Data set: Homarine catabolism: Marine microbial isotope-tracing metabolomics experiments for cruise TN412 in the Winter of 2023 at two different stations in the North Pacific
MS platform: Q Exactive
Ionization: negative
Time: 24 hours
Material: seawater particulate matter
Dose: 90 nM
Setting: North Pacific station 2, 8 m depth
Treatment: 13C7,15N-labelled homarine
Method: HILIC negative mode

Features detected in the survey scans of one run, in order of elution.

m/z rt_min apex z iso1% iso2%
168.916 10.62 5.3e4 - - -
124.051 10.70 2.1e5 - - -
97.972 10.73 5.7e4 - - -
167.012 10.73 5.4e4 - - -
61.017 10.76 2.1e5 - - -
61.002 10.76 5.7e4 - - -
124.050 10.78 1.9e5 - - -
253.093 10.79 1.3e5 - - -
217.048 10.84 1.2e5 - - -
96.921 10.90 3.0e5 - - -
162.838 10.90 1.6e5 - - -
160.841 10.90 1.5e5 - - -
197.807 10.90 1.5e5 - - -
195.810 10.90 9.9e4 - - -
219.045 10.90 5.6e4 - - -
338.966 10.94 6.8e4 - - -
340.963 10.94 4.6e4 - - -
124.051 10.98 1.9e5 - - -
80.024 10.98 9.9e4 - - -
93.019 10.98 4.3e4 - - -
193.978 11.00 1.8e5 - - -
111.926 11.00 1.2e5 - - -
197.973 11.00 1.1e5 - - -
184.007 11.01 1.8e5 - - -
167.078 11.01 1.8e5 - - -
166.075 11.01 5.0e4 - - -
203.056 11.03 7.4e4 - - -
248.053 11.05 1.2e5 - - -
250.976 11.05 4.3e4 - - -
74.939 11.08 2.1e5 - - -
106.922 11.08 5.2e4 - - -
462.990 11.08 4.6e4 - - -
409.986 11.08 4.0e4 - - -
87.971 11.09 2.9e5 - - -
89.968 11.09 2.5e5 - - -
144.969 11.09 1.1e5 - - -
125.945 11.09 6.1e4 - - -
356.983 11.09 5.6e4 - - -
355.984 11.09 5.5e4 - - -
108.919 11.09 4.9e4 - - -
76.987 11.11 3.1e5 - - -
140.975 11.11 2.7e5 - - -
142.972 11.11 2.6e5 - - -
195.976 11.11 2.1e5 - - -
128.899 11.11 1.4e5 - - -
112.984 11.11 9.8e4 - - -
301.983 11.11 7.7e4 - - -
123.948 11.11 6.8e4 - - -
303.980 11.11 5.3e4 - - -
328.484 11.11 5.2e4 - - -
250.049 11.11 4.5e4 - - -
108.901 11.12 4.1e4 - - -
118.050 11.14 6.3e4 - - -
126.902 11.15 2.3e5 - - -
112.998 11.15 1.2e5 - - -
134.864 11.15 4.3e4 - - -
148.863 11.17 2.0e5 - - -
179.093 11.17 5.9e4 - - -
174.025 11.17 4.5e4 - - -
111.926 11.19 1.2e5 - - -
87.008 11.19 1.1e5 - - -
286.106 11.19 1.0e5 - - -
117.018 11.19 9.8e4 - - -
188.879 11.19 9.4e4 - - -
186.882 11.19 8.9e4 - - -
168.916 11.19 6.6e4 - - -
286.912 11.19 5.5e4 - - -
94.956 11.20 1.8e5 - - -
159.905 11.20 1.5e5 - - -
108.936 11.20 1.4e5 - - -
74.961 11.20 1.1e5 - - -
236.114 11.20 8.1e4 - - -
93.960 11.20 7.9e4 - - -
170.913 11.20 5.9e4 - - -
63.991 11.20 4.7e4 - - -
110.933 11.20 4.5e4 - - -
134.894 11.22 3.5e5 - - -
257.939 11.22 7.8e4 - - -
160.841 11.22 7.4e4 - - -
195.810 11.22 4.9e4 - - -
170.832 11.23 3.7e5 - - -
61.017 11.23 2.4e5 - - -
172.830 11.23 2.2e5 - - -
168.835 11.23 2.0e5 - - -
136.891 11.23 1.4e5 - - -
174.828 11.23 8.5e4 - - -
150.950 11.23 7.9e4 - - -
169.833 11.23 6.2e4 - - -
162.838 11.23 6.2e4 - - -
197.807 11.23 5.9e4 - - -
143.107 11.25 1.2e5 - - -
96.008 11.25 1.0e5 - - -
312.130 11.25 1.0e5 - - -
118.004 11.25 6.2e4 - - -
85.003 11.25 4.8e4 - - -
190.942 11.25 4.7e4 - - -
139.062 11.25 4.3e4 - - -
88.003 11.26 8.7e4 - - -
61.027 11.26 7.2e4 - - -
93.028 11.26 4.8e4 - - -
80.916 11.28 1.5e5 - - -
87.019 11.28 6.5e4 - - -
80.964 11.29 4.3e5 - - -
166.054 11.31 3.4e5 - - -
117.020 11.31 1.1e5 - - -
157.011 11.31 4.0e4 - - -
141.020 11.32 5.0e4 - - -
197.083 11.32 4.8e4 - - -
223.074 11.32 4.3e4 - - -
119.024 11.34 1.7e5 - - -
214.080 11.34 1.0e5 - - -
164.065 11.34 5.5e4 - - -
192.972 11.34 5.4e4 - - -
211.912 11.34 4.1e4 - - -
214.082 11.36 1.1e5 - - -
135.970 11.36 5.5e4 - - -
168.077 11.36 4.9e4 - - -
256.947 11.36 4.9e4 - - -
85.028 11.37 1.7e5 - - -
121.028 11.37 1.2e5 - - -
61.005 11.37 5.1e4 - - -
198.956 11.39 6.9e4 - - -
220.084 11.39 4.3e4 - - -
163.070 11.39 4.1e4 - - -
146.035 11.42 1.7e5 - - -
92.032 11.42 8.8e4 - - -
131.043 11.42 8.7e4 - - -
218.068 11.42 5.9e4 - - -
190.062 11.42 5.5e4 - - -
214.933 11.43 4.3e4 - - -
213.089 11.45 9.9e4 - - -
79.956 11.45 9.4e4 - - -
227.105 11.45 5.4e4 - - -
115.039 11.46 1.3e5 - - -
141.066 11.48 4.2e4 - - -
114.019 11.50 1.6e5 - - -
120.019 11.50 1.5e5 - - -
94.913 11.50 5.4e4 - - -
115.050 11.50 5.1e4 - - -
125.004 11.50 4.6e4 - - -
80.024 11.50 4.6e4 - - -
130.027 11.50 4.4e4 - - -
243.099 11.51 1.4e5 - - -
226.073 11.51 5.7e4 - - -
137.939 11.51 4.4e4 - - -
160.070 11.51 4.2e4 - - -
123.067 11.53 6.7e4 - - -
96.019 11.53 5.8e4 - - -
187.073 11.53 5.2e4 - - -
96.911 11.53 4.8e4 - - -
134.059 11.53 4.3e4 - - -
61.017 11.54 4.1e5 - - -
88.039 11.54 2.3e5 - - -
151.070 11.54 5.5e4 - - -
149.071 11.54 4.9e4 - - -
187.081 11.54 4.3e4 - - -
157.011 11.56 5.0e4 - - -
226.942 11.56 4.4e4 - - -
246.930 11.56 4.1e4 - - -
212.018 11.57 4.1e4 - - -
61.001 11.60 3.9e5 - - -
78.958 11.60 5.9e4 - - -
153.030 11.60 4.4e4 - - -
124.059 11.60 4.2e4 - - -
318.096 11.62 2.5e5 1 13 -
66.017 11.62 7.8e4 - - -
64.005 11.62 5.9e4 - - -
126.019 11.62 5.0e4 - - -
96.032 11.62 4.9e4 - - -
168.041 11.62 4.9e4 - - -
227.069 11.62 4.5e4 - - -
215.068 11.62 4.3e4 - - -
171.006 11.63 3.8e5 - - -
197.021 11.63 9.8e4 - - -
172.070 11.63 6.2e4 - - -
107.037 11.65 1.3e5 - - -
213.089 11.65 1.1e5 - - -
256.096 11.65 1.0e5 - - -
219.088 11.65 5.0e4 - - -
218.068 11.65 4.1e4 - - -
117.020 11.66 1.1e5 - - -
218.104 11.66 5.9e4 - - -
149.035 11.66 5.9e4 - - -
136.957 11.66 5.1e4 - - -
77.968 11.68 8.8e4 - - -
321.049 11.68 5.8e4 - - -
71.013 11.69 3.5e5 - - -
208.934 11.69 2.8e5 - - -
121.028 11.69 1.4e5 - - -
95.975 11.69 1.3e5 - - -
249.970 11.69 7.9e4 - - -
237.124 11.69 6.4e4 - - -
182.056 11.69 5.3e4 - - -
83.032 11.69 5.1e4 - - -
148.070 11.69 4.5e4 - - -
176.093 11.69 4.1e4 - - -
134.960 11.71 2.6e5 1 16 -
214.081 11.71 1.2e5 - - -
210.931 11.71 1.2e5 - - -
286.912 11.71 7.4e4 - - -
150.937 11.71 5.8e4 - - -
93.020 11.71 5.1e4 - - -
80.024 11.71 5.0e4 - - -
212.938 11.71 4.2e4 - - -
93.033 11.72 2.8e5 - - -
173.957 11.72 1.3e5 - - -
232.925 11.72 1.1e5 - - -
194.905 11.72 1.1e5 - - -
96.984 11.72 8.7e4 - - -
152.970 11.72 6.9e4 - - -
96.976 11.74 3.5e5 - - -
174.954 11.74 1.1e5 - - -
239.105 11.74 8.5e4 - - -
164.065 11.74 7.2e4 - - -
158.054 11.74 6.7e4 - - -
237.089 11.74 6.3e4 - - -
135.038 11.74 6.0e4 - - -
215.068 11.74 5.9e4 - - -
149.071 11.74 5.7e4 - - -
170.996 11.74 5.4e4 - - -
155.946 11.74 4.8e4 - - -
141.965 11.74 4.0e4 - - -
113.035 11.75 1.6e5 - - -
200.094 11.75 1.5e5 - - -
174.078 11.75 1.3e5 - - -
78.966 11.75 8.2e4 - - -
242.105 11.75 7.1e4 - - -
61.986 11.75 6.3e4 - - -
149.082 11.75 5.4e4 - - -
153.066 11.75 5.0e4 - - -
240.089 11.75 4.9e4 - - -
124.014 11.75 4.7e4 - - -
187.081 11.75 4.3e4 - - -
226.941 11.75 4.2e4 - - -
61.115 11.77 1.7e5 - - -
61.036 11.77 9.5e4 - - -
241.084 11.77 7.3e4 - - -
96.911 11.77 6.1e4 - - -
191.975 11.77 4.9e4 - - -
181.051 11.77 4.7e4 - - -
80.011 11.80 7.6e4 - - -
280.104 11.80 5.6e4 - - -
211.037 11.83 1.4e5 - - -
276.102 11.83 8.2e4 - - -
195.051 11.83 4.4e4 - - -
145.061 11.85 3.3e5 - - -
93.033 11.85 2.7e5 - - -
179.093 11.85 5.4e4 - - -
220.084 11.85 4.8e4 - - -
176.065 11.85 4.7e4 - - -
164.057 11.86 6.0e4 - - -
126.019 11.86 5.1e4 - - -
188.082 11.86 4.5e4 - - -
223.073 11.88 5.1e4 - - -
93.019 11.88 4.1e4 - - -
96.959 11.89 3.8e5 - - -
80.916 11.89 2.5e5 - - -
140.965 11.89 2.3e5 - - -
160.062 11.89 2.0e5 - - -
96.008 11.89 1.4e5 - - -
331.115 11.89 7.2e4 - - -
85.003 11.89 6.5e4 - - -
149.035 11.89 6.5e4 - - -
139.061 11.89 6.2e4 - - -
201.089 11.89 6.1e4 - - -
92.013 11.89 5.8e4 - - -
134.054 11.89 5.3e4 - - -
230.068 11.89 4.5e4 - - -
126.066 11.89 4.3e4 - - -
264.100 11.91 6.3e4 - - -
121.003 11.91 4.3e4 - - -
61.001 11.92 3.6e5 - - -
141.020 11.92 5.6e4 - - -
190.073 11.95 2.3e5 - - -
210.078 11.95 1.6e5 - - -
146.046 11.95 7.6e4 - - -
197.083 11.95 4.9e4 - - -
123.038 11.95 4.8e4 - - -
251.105 11.95 4.5e4 - - -
190.081 11.95 4.1e4 - - -
146.035 11.97 1.9e5 - - -
61.998 11.97 1.3e5 - - -
172.070 11.97 6.8e4 - - -
170.072 11.97 4.3e4 - - -
140.965 11.98 2.7e5 - - -
283.264 11.98 8.6e4 - - -
151.039 11.98 5.0e4 - - -
152.082 11.98 4.8e4 - - -
246.930 11.98 4.3e4 - - -
172.976 12.00 1.1e5 - - -
181.073 12.00 5.3e4 - - -
153.030 12.00 4.6e4 - - -
187.098 12.00 4.5e4 - - -
61.004 12.02 6.6e4 - - -
111.019 12.03 2.6e5 - - -
84.019 12.03 2.4e5 - - -
108.056 12.03 2.3e5 - - -
137.035 12.03 2.3e5 - - -
76.003 12.03 2.2e5 - - -
94.004 12.03 1.7e5 - - -
117.020 12.03 1.5e5 - - -
225.089 12.03 1.4e5 - - -
107.037 12.03 1.3e5 - - -
94.040 12.03 1.3e5 - - -
137.071 12.03 6.8e4 - - -
109.003 12.03 6.2e4 - - -
64.018 12.03 5.6e4 - - -
100.998 12.03 5.6e4 - - -
155.045 12.03 5.3e4 - - -
182.056 12.03 5.3e4 - - -
134.059 12.03 5.3e4 - - -
61.005 12.03 4.9e4 - - -
148.070 12.03 4.5e4 - - -
96.044 12.05 6.2e4 - - -
80.024 12.05 6.1e4 - - -
151.070 12.05 5.6e4 - - -
100.984 12.06 2.2e5 - - -
61.017 12.06 2.0e5 - - -
165.041 12.06 5.6e4 - - -
93.019 12.06 5.6e4 - - -
146.024 12.06 4.7e4 - - -
61.027 12.08 8.4e4 - - -
174.041 12.08 4.8e4 - - -
280.906 12.08 4.6e4 - - -
82.960 12.14 4.2e4 - - -
141.066 12.17 6.7e4 - - -
129.030 12.20 6.2e4 - - -
88.039 12.20 4.9e4 - - -
122.966 12.20 4.8e4 - - -
244.084 12.20 4.5e4 - - -
190.062 12.20 4.2e4 - - -
346.056 12.22 1.4e5 - - -
77.968 12.22 6.0e4 - - -
110.071 12.22 4.8e4 - - -
77.013 12.22 4.8e4 - - -
124.054 12.22 4.7e4 - - -
222.915 12.22 4.2e4 - - -
173.083 12.23 2.8e5 - - -
341.109 12.23 1.6e5 - - -
185.083 12.23 1.5e5 - - -
137.046 12.23 1.2e5 - - -
213.089 12.23 1.1e5 - - -
125.071 12.23 6.8e4 - - -
96.032 12.23 6.5e4 - - -
207.088 12.23 6.2e4 - - -
137.940 12.23 5.9e4 - - -
64.005 12.23 5.2e4 - - -
192.089 12.23 4.7e4 - - -
266.116 12.23 4.3e4 - - -
215.068 12.23 4.1e4 - - -
95.979 12.25 1.9e5 - - -
180.957 12.25 1.2e5 - - -
256.947 12.26 6.6e4 - - -
167.057 12.26 6.1e4 - - -
191.975 12.26 5.2e4 - - -
148.062 12.29 9.8e4 - - -
237.124 12.29 5.9e4 - - -
142.962 12.29 5.1e4 - - -
127.014 12.29 4.9e4 - - -
64.018 12.29 4.9e4 - - -
134.046 12.29 4.4e4 - - -
84.008 12.31 1.2e5 - - -
104.034 12.31 7.1e4 - - -
131.060 12.31 4.3e4 - - -
124.058 12.32 5.9e4 - - -
109.051 12.32 5.0e4 - - -
201.089 12.32 4.4e4 - - -
174.974 12.32 4.3e4 - - -
93.033 12.35 2.8e5 - - -
95.979 12.35 2.0e5 - - -
188.094 12.35 1.0e5 - - -
240.089 12.35 6.8e4 - - -
107.060 12.35 5.5e4 - - -
157.011 12.35 4.6e4 - - -
192.089 12.35 4.5e4 - - -
103.998 12.37 5.6e4 - - -
153.030 12.37 4.6e4 - - -
214.048 12.38 1.8e5 - - -
101.034 12.38 6.1e4 - - -
108.032 12.40 5.6e4 - - -
224.094 12.42 7.2e4 - - -
96.959 12.42 6.9e4 - - -
214.933 12.42 6.5e4 - - -
192.972 12.42 6.0e4 - - -
119.048 12.43 6.7e4 - - -
109.003 12.43 4.7e4 - - -
80.024 12.43 4.4e4 - - -
227.105 12.45 6.5e4 - - -
182.056 12.45 5.0e4 - - -
217.084 12.45 4.8e4 - - -
141.020 12.46 4.0e4 - - -
63.999 12.48 7.6e4 - - -
93.028 12.48 7.1e4 - - -
112.050 12.48 5.5e4 - - -
168.041 12.48 5.0e4 - - -
117.020 12.49 1.6e5 - - -
131.060 12.49 6.6e4 - - -
218.104 12.49 6.3e4 - - -
92.026 12.49 5.6e4 - - -
61.115 12.51 1.7e5 - - -
